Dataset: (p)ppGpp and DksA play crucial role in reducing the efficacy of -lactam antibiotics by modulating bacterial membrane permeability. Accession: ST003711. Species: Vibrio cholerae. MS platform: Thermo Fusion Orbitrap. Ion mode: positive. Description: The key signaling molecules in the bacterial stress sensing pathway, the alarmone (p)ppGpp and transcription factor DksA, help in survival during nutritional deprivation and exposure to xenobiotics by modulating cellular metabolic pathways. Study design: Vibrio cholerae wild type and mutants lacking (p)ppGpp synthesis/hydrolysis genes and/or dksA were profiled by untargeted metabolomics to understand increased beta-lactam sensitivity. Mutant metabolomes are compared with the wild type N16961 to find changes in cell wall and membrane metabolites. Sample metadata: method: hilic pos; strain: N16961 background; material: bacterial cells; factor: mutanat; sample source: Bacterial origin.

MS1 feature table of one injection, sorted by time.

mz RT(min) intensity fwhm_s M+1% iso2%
196.0671 2.72 2.9e4 47 - -
553.5572 2.72 2.9e4 51 - -
554.5555 2.72 2.8e4 40 - -
873.5745 2.72 2.6e4 53 - -
610.0562 2.72 1.8e4 51 - -
443.0581 2.72 1.8e4 40 - -
203.1773 2.72 1.5e4 7 - -
452.0449 2.72 1.4e4 51 - -
815.0790 2.72 1.3e4 49 - -
183.0347 2.72 1.1e4 47 - -
247.0733 2.72 1.1e4 37 - -
348.5150 2.72 9.6e3 19 - -
605.5625 2.72 8.7e3 44 - -
711.3038 2.72 6.4e3 16 - -
713.2980 2.72 5.6e3 18 - -
715.3013 2.72 4.3e3 32 - -
344.0414 2.75 5.8e4 53 - -
712.5673 2.75 2.3e4 47 - -
872.5756 2.75 2.1e4 49 - -
606.5613 2.75 1.0e4 46 - -
343.0418 2.75 7.9e3 35 - -
604.5640 2.75 7.4e3 16 - -
685.5671 2.75 6.3e3 51 - -
507.0456 2.75 5.7e3 42 - -
432.2382 2.78 4.7e4 7 - -
602.0677 2.78 1.1e4 46 - -
888.5324 2.78 8.9e3 67 - -
342.2637 2.78 8.4e3 7 - -
290.0025 2.78 7.6e3 12 - -
416.2148 2.78 7.3e3 32 - -
309.9707 2.78 5.6e3 10 - -
390.0549 2.81 2.0e4 51 - -
362.9740 2.81 1.7e4 74 - -
158.9811 2.81 1.0e4 12 - -
430.0170 2.81 8.2e3 67 - -
168.9607 2.81 7.1e3 12 - -
136.1122 2.84 2.9e4 7 - -
156.9840 2.84 2.3e4 11 - -
714.0300 2.84 1.2e4 19 - -
257.2476 2.84 4.9e3 14 - -
